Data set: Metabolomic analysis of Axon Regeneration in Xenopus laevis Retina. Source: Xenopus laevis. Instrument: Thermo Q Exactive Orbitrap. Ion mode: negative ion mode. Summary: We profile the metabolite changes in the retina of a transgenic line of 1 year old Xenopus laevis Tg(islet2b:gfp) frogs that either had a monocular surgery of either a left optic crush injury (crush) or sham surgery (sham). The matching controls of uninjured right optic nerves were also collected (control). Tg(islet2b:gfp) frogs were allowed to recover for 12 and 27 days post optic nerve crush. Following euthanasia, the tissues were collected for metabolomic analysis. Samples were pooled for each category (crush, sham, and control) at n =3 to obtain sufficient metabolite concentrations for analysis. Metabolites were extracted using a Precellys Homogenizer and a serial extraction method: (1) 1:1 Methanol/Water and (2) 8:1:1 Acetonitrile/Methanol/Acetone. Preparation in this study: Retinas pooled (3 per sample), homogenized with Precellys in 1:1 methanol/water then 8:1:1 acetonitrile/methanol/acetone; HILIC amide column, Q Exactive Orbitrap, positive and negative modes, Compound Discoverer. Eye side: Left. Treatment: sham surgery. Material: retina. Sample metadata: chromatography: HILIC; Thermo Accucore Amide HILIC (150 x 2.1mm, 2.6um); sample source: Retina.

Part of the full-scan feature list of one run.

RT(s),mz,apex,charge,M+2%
50,264.1356,3.6e4,-,-
50,314.1126,3.5e4,-,-
50,298.9432,3.5e4,-,-
50,228.9939,3.5e4,-,-
50,219.0905,3.0e4,-,-
50,418.0812,2.9e4,-,-
50,123.9010,2.9e4,-,-
50,209.0614,2.9e4,-,-
50,419.2206,2.8e4,-,-
50,220.8140,2.8e4,-,-
50,190.0036,2.7e4,-,-
50,180.9725,2.7e4,-,-
50,209.8333,2.7e4,-,-
50,176.8167,2.5e4,-,-
50,121.0033,2.3e4,-,-
50,128.9585,2.2e4,-,-
50,321.1030,2.1e4,-,-
50,248.9732,2.1e4,-,-
50,224.0771,2.1e4,-,-
50,107.9927,2.0e4,-,-
50,119.9459,1.8e4,-,-
50,226.8011,1.8e4,-,-
50,595.3261,1.8e4,1,-
50,405.2048,1.8e4,-,-
50,277.1307,1.8e4,-,-
50,248.9606,1.8e4,-,-
50,263.1151,1.7e4,-,-
50,287.0781,1.6e4,-,-
50,423.2075,1.6e4,-,-
50,171.8313,1.6e4,-,-
50,126.9348,1.5e4,-,-
50,259.0012,1.5e4,-,-
50,115.0026,1.4e4,-,-
50,368.0843,1.4e4,-,-
50,409.1914,1.3e4,-,-
50,163.8386,1.3e4,-,-
50,373.2148,1.3e4,-,-
50,131.0353,1.3e4,-,-
50,231.9314,1.3e4,-,-
50,129.9747,1.3e4,-,-
50,249.0993,1.2e4,-,-
50,183.9196,1.2e4,-,-
50,241.7577,1.2e4,-,-
50,180.8757,1.2e4,-,-
50,126.9040,1.2e4,-,-
50,158.0715,1.1e4,-,-
50,144.0558,1.1e4,-,-
50,117.0195,1.1e4,-,-
50,144.9764,1.1e4,-,-
50,498.2801,1.1e4,-,-
50,125.8980,1.0e4,-,-
50,236.0807,1.0e4,-,-
50,789.4650,1.0e4,-,-
50,125.8992,9.9e3,-,-
50,252.0142,9.6e3,-,-
50,167.9003,9.3e3,-,-
50,146.9074,9.2e3,-,-
50,223.0022,9.1e3,-,-
50,265.1481,9.0e3,-,-
50,332.1230,9.0e3,-,-
50,173.8282,8.8e3,-,-
51,178.9766,2.4e4,-,-
51,258.9848,2.0e4,-,-
51,80.9730,1.2e4,-,-
51,187.8937,8.4e3,-,-
54,139.0009,5.2e4,-,-
55,223.7981,4.3e5,-,-
55,136.8621,3.2e5,-,-
55,190.9279,2.3e5,-,-
55,225.7956,2.0e5,-,-
55,160.8412,1.4e5,-,-
55,170.8702,6.7e4,-,-
55,235.9260,4.2e4,-,-
55,187.8605,3.8e4,-,-
55,180.9724,3.2e4,-,-
55,248.9606,1.8e4,-,-
55,189.9310,1.8e4,-,-
55,178.8148,1.6e4,-,-
55,232.7640,1.6e4,-,-
55,231.9316,1.2e4,-,-
55,215.8682,1.2e4,-,-
57,132.8660,4.0e4,-,-
58,150.8886,1.3e4,-,-
59,138.0046,9.9e3,-,-
60,91.0024,4.2e5,-,-
60,136.8620,2.6e5,-,-
60,312.7314,1.2e5,-,-
60,123.9010,8.4e4,-,-
60,138.8591,4.7e4,-,-
60,134.8637,4.3e4,-,-
60,125.8980,2.5e4,-,-
60,352.0729,2.4e4,-,-
61,212.9788,8.0e4,-,-
61,193.8150,1.7e4,-,-
63,155.8731,1.1e5,-,-
63,178.9767,5.0e4,-,-
64,199.8045,3.4e5,-,-
64,227.7937,2.6e5,1,13
64,312.7316,1.5e5,-,-
64,314.7294,1.1e5,-,-
64,244.8069,1.1e5,-,-
64,246.8052,9.9e4,-,-
64,310.7337,9.2e4,-,-
64,162.9816,7.2e4,-,-
64,316.7269,4.9e4,-,-
64,248.8026,3.4e4,-,-
64,298.9432,2.7e4,-,-
64,118.0135,2.6e4,-,-
64,146.9075,2.6e4,-,-
64,132.8703,2.5e4,-,-
64,267.7485,2.3e4,-,-
64,158.8700,2.1e4,-,-
64,177.8649,2.0e4,-,-
64,269.7463,1.8e4,-,-
64,231.8293,1.7e4,-,-
64,179.8618,1.3e4,-,-
64,139.8960,1.1e4,-,-
64,148.9057,9.1e3,-,-
66,68.9944,3.8e4,-,-
67,391.1894,3.4e5,1,-
67,189.8576,3.3e5,-,-
67,159.8687,3.2e5,-,-
67,123.9011,3.0e5,-,-
67,139.0011,2.8e5,1,-
67,345.1838,2.7e5,1,-
67,180.8991,2.6e5,-,-
67,305.9636,2.1e5,1,90
67,142.8958,1.9e5,-,-
67,158.9903,1.9e5,-,-
67,164.0041,1.8e5,-,-
67,146.9378,1.7e5,-,-
67,178.8798,1.6e5,-,-
67,170.8703,1.5e5,-,-
67,178.8149,1.4e5,-,-
67,421.2270,1.4e5,-,-
67,148.0066,1.4e5,-,-
67,125.8993,1.4e5,-,-
67,191.0000,1.4e5,-,-
67,158.8460,1.2e5,-,-
67,193.8152,1.1e5,-,-
67,235.9261,1.1e5,-,-
67,176.8167,9.9e4,-,-
67,172.8672,9.9e4,-,-
67,135.9701,9.3e4,-,-
67,189.9311,8.8e4,-,-
67,180.8780,8.6e4,-,-
67,144.8940,8.1e4,-,-
67,182.8962,8.1e4,-,-
67,125.8982,7.6e4,-,-
67,105.9593,7.6e4,-,-
67,264.1357,6.6e4,-,-
67,166.8326,6.5e4,-,-
67,207.8365,6.5e4,-,-
67,255.8223,6.4e4,-,-
67,205.8394,6.3e4,-,-
67,250.1118,6.1e4,-,-
67,128.9586,5.1e4,-,-
67,121.9121,5.1e4,-,-
67,256.0497,5.0e4,-,-
67,206.0126,5.0e4,-,-
67,191.8546,5.0e4,-,-
67,287.1518,5.0e4,-,-
67,258.9162,4.6e4,-,-
67,163.8388,4.4e4,-,-
67,165.9024,4.4e4,-,-
67,144.8928,4.3e4,-,-
67,219.0905,4.3e4,-,-
67,118.0037,4.2e4,-,-
67,328.1283,4.0e4,1,-
67,231.9316,3.9e4,-,-
67,127.8964,3.8e4,-,-
67,180.9725,3.4e4,-,-
67,117.0183,3.4e4,-,-
67,228.9939,3.4e4,-,-
67,214.8798,3.4e4,-,-
67,300.0968,3.4e4,-,-
67,188.9328,3.4e4,-,-
67,232.7639,3.2e4,-,-
67,230.7662,3.0e4,-,-
67,126.8801,2.9e4,-,-
67,321.1033,2.9e4,-,-
67,512.3286,2.8e4,-,-
67,314.1127,2.8e4,-,-
67,146.8911,2.8e4,-,-
67,248.8873,2.8e4,-,-
67,158.0716,2.6e4,-,-
67,121.0034,2.6e4,-,-
67,182.9879,2.6e4,-,-
67,152.9247,2.4e4,-,-
67,336.0781,2.4e4,-,-
67,185.8652,2.3e4,-,-
67,234.7614,2.3e4,-,-
67,258.0468,2.2e4,-,-
67,277.1308,2.2e4,-,-
67,259.8165,2.1e4,-,-
67,418.0812,2.0e4,-,-
67,108.9345,2.0e4,-,-
67,249.0995,1.9e4,-,-
67,135.0749,1.8e4,-,-
67,209.0614,1.7e4,-,-
